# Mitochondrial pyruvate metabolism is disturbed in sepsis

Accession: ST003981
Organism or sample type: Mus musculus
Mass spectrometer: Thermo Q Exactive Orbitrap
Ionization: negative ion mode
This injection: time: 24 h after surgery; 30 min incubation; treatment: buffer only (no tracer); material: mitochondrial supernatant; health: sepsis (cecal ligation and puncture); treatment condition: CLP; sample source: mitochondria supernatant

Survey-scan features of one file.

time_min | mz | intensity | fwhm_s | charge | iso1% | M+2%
24.37 | 497.322 | 6.4e5 | 25 | - | - | -
24.37 | 336.147 | 3.8e5 | 18 | - | - | -
24.37 | 285.189 | 3.0e5 | 14 | - | - | -
24.37 | 652.490 | 1.1e6 | 18 | - | - | -
24.37 | 524.370 | 4.0e5 | 27 | - | - | -
24.37 | 636.495 | 3.6e5 | 13 | - | - | -
24.37 | 552.365 | 3.1e5 | 14 | - | - | -
24.38 | 226.150 | 4.2e6 | 18 | 1 | 15 | -
24.38 | 493.327 | 7.2e5 | 20 | - | - | -
24.39 | 226.153 | 1.5e6 | 13 | - | - | -
24.39 | 324.120 | 1.0e6 | 19 | - | - | -
24.40 | 524.342 | 4.7e5 | 19 | - | - | -
24.40 | 207.122 | 3.9e5 | 25 | - | - | -
24.40 | 148.061 | 3.2e5 | 23 | - | - | -
24.41 | 278.139 | 2.9e5 | 22 | - | - | -
24.42 | 468.307 | 3.5e5 | 15 | - | - | -
24.42 | 508.347 | 3.3e5 | 15 | - | - | -
24.43 | 512.334 | 1.6e6 | 14 | - | - | -
24.43 | 226.235 | 4.3e5 | 12 | - | - | -
24.43 | 553.349 | 3.0e5 | 18 | - | - | -
24.45 | 538.349 | 3.3e5 | 23 | - | - | -
24.45 | 507.268 | 3.2e5 | 11 | - | - | -
24.45 | 174.019 | 3.2e5 | 14 | - | - | -
24.46 | 258.134 | 8.7e6 | 17 | 1 | 12 | -
24.46 | 507.344 | 1.1e6 | 29 | - | - | -
24.46 | 286.265 | 4.2e5 | 20 | - | - | -
24.46 | 540.365 | 4.2e5 | 27 | - | - | -
24.47 | 101.024 | 9.1e6 | 423 | - | - | -
24.47 | 301.175 | 5.8e5 | 22 | - | - | -
24.47 | 323.196 | 3.9e5 | 20 | - | - | -
24.47 | 273.145 | 3.1e5 | 10 | - | - | -
24.47 | 536.370 | 3.1e5 | 13 | - | - | -
24.48 | 213.132 | 3.2e5 | 57 | - | - | -
24.48 | 427.280 | 3.2e5 | 21 | - | - | -
24.49 | 154.124 | 3.0e5 | 20 | - | - | -
24.50 | 513.337 | 6.9e5 | 11 | - | - | -
24.51 | 200.129 | 3.7e6 | 17 | 1 | 12 | -
24.51 | 437.222 | 4.1e5 | 7 | - | - | -
24.51 | 102.056 | 3.3e5 | 68 | - | - | -
24.52 | 299.196 | 3.7e5 | 45 | - | - | -
24.53 | 301.183 | 2.9e5 | 17 | - | - | -
24.54 | 481.328 | 5.2e5 | 18 | - | - | -
24.55 | 241.191 | 4.1e5 | 31 | - | - | -
24.55 | 286.237 | 3.0e5 | 28 | - | - | -
24.56 | 243.123 | 4.9e5 | 29 | - | - | -
24.56 | 267.170 | 4.5e5 | 41 | - | - | -
24.57 | 525.354 | 2.1e6 | 33 | - | - | -
24.57 | 345.201 | 3.8e5 | 19 | - | - | -
24.57 | 112.002 | 3.2e5 | 21 | - | - | -
24.57 | 574.386 | 1.0e6 | 12 | 1 | 28 | -
24.57 | 327.191 | 7.3e5 | 26 | - | - | -
24.57 | 259.173 | 3.6e5 | 28 | - | - | -
24.61 | 330.190 | 6.1e5 | 49 | - | - | -
24.62 | 253.191 | 2.9e5 | 15 | - | - | -
24.63 | 567.458 | 8.2e5 | 21 | - | - | -
24.63 | 370.258 | 6.1e5 | 22 | - | - | -
24.63 | 152.072 | 3.4e5 | 125 | - | - | -
24.63 | 237.149 | 3.0e5 | 7 | - | - | -
24.64 | 265.131 | 3.7e5 | 21 | - | - | -
24.65 | 278.139 | 3.0e5 | 32 | - | - | -
24.66 | 566.454 | 2.4e6 | 25 | - | - | -
24.66 | 510.363 | 3.3e5 | 14 | - | - | -
24.66 | 239.148 | 3.2e5 | 26 | - | - | -
24.66 | 367.295 | 3.2e5 | 15 | - | - | -
24.67 | 240.123 | 3.9e6 | 22 | 1 | 14 | -
24.67 | 197.118 | 1.9e6 | 34 | - | - | -
24.67 | 359.225 | 3.6e5 | 40 | - | - | -
24.67 | 98.025 | 2.9e5 | 35 | - | - | -
24.68 | 225.113 | 3.6e5 | 41 | - | - | -
24.68 | 157.051 | 3.3e5 | 76 | - | - | -
24.69 | 142.124 | 4.9e6 | 16 | - | - | -
24.69 | 258.170 | 2.5e6 | 30 | - | - | -
24.69 | 312.126 | 1.4e6 | 13 | - | - | -
24.69 | 328.175 | 1.0e6 | 126 | - | - | -
24.69 | 225.132 | 4.4e5 | 25 | - | - | -
24.69 | 283.201 | 4.3e5 | 34 | - | - | -
24.70 | 511.339 | 3.3e6 | 30 | 1 | 26 | -
24.70 | 292.154 | 9.7e5 | 27 | - | - | -
24.70 | 301.248 | 7.1e5 | 23 | - | - | -
24.70 | 251.176 | 6.2e5 | 17 | - | - | -
24.70 | 311.168 | 5.9e5 | 24 | - | - | -
24.70 | 234.113 | 5.2e5 | 16 | - | - | -
24.71 | 357.310 | 3.7e5 | 29 | - | - | -
24.71 | 195.102 | 3.0e5 | 26 | - | - | -
24.72 | 338.268 | 5.8e5 | 33 | - | - | -
24.72 | 226.140 | 5.4e5 | 5 | - | - | -
24.73 | 143.127 | 4.4e5 | 18 | - | - | -
24.73 | 140.144 | 3.8e5 | 12 | - | - | -
24.73 | 241.144 | 3.8e5 | 21 | - | - | -
24.74 | 266.139 | 2.0e6 | 30 | 1 | 15 | -
24.74 | 385.269 | 7.7e5 | 25 | - | - | -
24.74 | 322.159 | 3.7e5 | 16 | - | - | -
24.74 | 454.280 | 3.7e5 | 9 | - | - | -
24.74 | 341.279 | 3.7e5 | 18 | - | - | -
24.74 | 340.284 | 3.5e5 | 18 | - | - | -
24.75 | 242.175 | 7.7e6 | 21 | - | - | -
24.75 | 344.206 | 5.3e6 | 21 | 1 | 19 | -
24.75 | 267.178 | 1.4e6 | 40 | - | - | -
24.75 | 320.162 | 1.2e6 | 23 | - | - | -
24.75 | 510.391 | 3.3e5 | 7 | - | - | -
24.76 | 370.185 | 1.4e6 | 21 | - | - | -
24.76 | 345.274 | 6.0e5 | 37 | - | - | -
24.76 | 191.108 | 5.1e5 | 18 | - | - | -
24.76 | 250.108 | 4.1e5 | 54 | - | - | -
24.76 | 185.137 | 3.7e5 | 14 | - | - | -
24.76 | 348.156 | 3.1e5 | 27 | - | - | -
24.77 | 456.296 | 4.4e5 | 14 | - | - | -
24.77 | 401.328 | 3.8e5 | 29 | - | - | -
24.78 | 343.258 | 3.9e6 | 18 | 1 | 21 | -
24.78 | 310.164 | 3.3e6 | 30 | - | - | -
24.78 | 228.131 | 1.6e6 | 14 | - | - | -
24.78 | 243.179 | 1.0e6 | 21 | - | - | -
24.78 | 213.149 | 8.8e5 | 19 | - | - | -
24.78 | 267.207 | 7.1e5 | 22 | - | - | -
24.78 | 306.181 | 6.5e5 | 15 | - | - | -
24.78 | 285.253 | 6.0e5 | 32 | - | - | -
24.78 | 181.123 | 3.2e5 | 71 | - | - | -
24.79 | 167.071 | 6.1e5 | 27 | - | - | -
24.79 | 371.189 | 2.9e5 | 17 | - | - | -
24.79 | 289.164 | 8.5e5 | 28 | - | - | -
24.80 | 184.134 | 3.4e6 | 16 | - | - | -
24.81 | 302.196 | 2.1e6 | 76 | 1 | 18 | -
24.81 | 283.238 | 1.4e6 | 20 | - | - | -
24.81 | 226.138 | 7.3e5 | 10 | - | - | -
24.81 | 225.160 | 5.5e5 | 23 | - | - | -
24.81 | 166.124 | 5.5e5 | 16 | - | - | -
24.81 | 157.100 | 3.6e5 | 24 | - | - | -
24.82 | 138.092 | 7.3e5 | 16 | - | - | -
24.83 | 243.170 | 3.9e6 | 17 | - | - | -
24.83 | 343.185 | 3.4e5 | 17 | - | - | -
24.84 | 226.150 | 6.3e5 | 6 | - | - | -
24.85 | 138.020 | 3.1e5 | 28 | - | - | -
24.87 | 340.138 | 8.1e5 | 14 | - | - | -
24.87 | 340.174 | 6.5e5 | 61 | - | - | -
24.88 | 312.199 | 2.9e6 | 14 | - | - | -
24.88 | 340.303 | 8.7e5 | 30 | - | - | -
24.88 | 324.144 | 8.5e5 | 13 | - | - | -
24.88 | 483.307 | 3.6e5 | 24 | - | - | -
24.89 | 209.118 | 6.8e5 | 34 | - | - | -
24.89 | 255.207 | 6.2e5 | 18 | - | - | -
24.89 | 411.121 | 6.1e5 | 13 | - | - | -
24.91 | 238.108 | 3.4e6 | 14 | 1 | 13 | -
24.91 | 296.149 | 1.4e6 | 32 | 1 | 21 | -
24.91 | 156.106 | 4.8e5 | 13 | - | - | -
24.92 | 339.300 | 4.1e6 | 32 | - | - | -
24.92 | 312.180 | 3.9e6 | 73 | 1 | 18 | -
24.92 | 244.174 | 5.4e5 | 17 | - | - | -
24.92 | 226.151 | 4.6e5 | 13 | - | - | -
24.94 | 341.206 | 7.1e5 | 25 | - | - | -
24.94 | 315.227 | 6.8e5 | 22 | - | - | -
24.94 | 306.133 | 5.6e5 | 13 | - | - | -
24.95 | 556.360 | 5.6e5 | 15 | - | - | -
24.96 | 375.277 | 1.1e6 | 28 | 1 | 26 | 34
24.96 | 334.177 | 4.2e5 | 40 | - | - | -
24.96 | 323.196 | 3.7e5 | 97 | - | - | -
24.97 | 142.095 | 3.5e6 | 21 | - | - | -
24.97 | 220.097 | 6.2e5 | 18 | - | - | -
24.97 | 236.096 | 4.4e5 | 13 | - | - | -
24.97 | 200.092 | 3.2e5 | 124 | - | - | -
24.97 | 117.925 | 3.1e5 | 43 | - | - | -
24.98 | 297.181 | 3.4e5 | 15 | - | - | -
24.98 | 280.198 | 3.0e5 | 3 | - | - | -
24.99 | 427.317 | 3.4e5 | 21 | - | - | -
25.01 | 509.359 | 1.9e6 | 17 | - | - | -
25.01 | 329.206 | 9.7e5 | 22 | - | - | -
25.01 | 280.182 | 3.0e5 | 14 | - | - | -
25.02 | 282.198 | 5.9e5 | 23 | - | - | -
25.02 | 237.160 | 4.8e5 | 32 | - | - | -
25.02 | 407.254 | 4.5e5 | 16 | - | - | -
25.02 | 402.296 | 3.5e5 | 13 | - | - | -
25.02 | 347.232 | 1.6e6 | 18 | - | - | -
25.03 | 268.154 | 4.5e6 | 27 | 1 | 15 | -
25.03 | 211.153 | 2.4e6 | 43 | - | - | -
25.03 | 178.124 | 3.8e5 | 28 | - | - | -
25.03 | 143.127 | 3.3e5 | 11 | - | - | -
25.04 | 281.194 | 8.3e6 | 23 | - | - | -
25.05 | 510.363 | 6.3e5 | 15 | - | - | -
25.05 | 574.386 | 3.5e5 | 12 | - | - | -
25.06 | 225.149 | 4.9e5 | 21 | - | - | -
25.06 | 348.235 | 3.6e5 | 14 | - | - | -
25.07 | 254.175 | 5.1e6 | 20 | - | - | -
25.07 | 128.072 | 7.9e5 | 29 | - | - | -
25.07 | 153.092 | 6.4e5 | 32 | - | - | -
25.07 | 321.180 | 6.1e5 | 14 | - | - | -
25.07 | 199.145 | 3.6e5 | 26 | - | - | -
25.07 | 315.199 | 3.5e5 | 49 | - | - | -
25.07 | 316.167 | 3.0e5 | 16 | - | - | -
25.07 | 345.201 | 2.9e5 | 12 | - | - | -
25.08 | 175.909 | 3.2e5 | 24 | - | - | -
25.09 | 252.196 | 1.5e6 | 34 | - | - | -
25.09 | 253.168 | 5.5e5 | 16 | - | - | -
25.10 | 143.108 | 6.4e6 | 20 | 1 | 9 | -
25.10 | 354.190 | 2.6e6 | 15 | - | - | -
25.10 | 285.181 | 1.2e6 | 18 | - | - | -
25.10 | 318.182 | 9.1e5 | 25 | - | - | -
25.10 | 255.179 | 6.7e5 | 21 | - | - | -
25.10 | 277.191 | 5.4e5 | 18 | - | - | -
25.11 | 356.078 | 3.2e5 | 10 | - | - | -
25.12 | 393.201 | 2.9e5 | 10 | - | - | -
25.15 | 283.173 | 5.2e5 | 54 | - | - | -
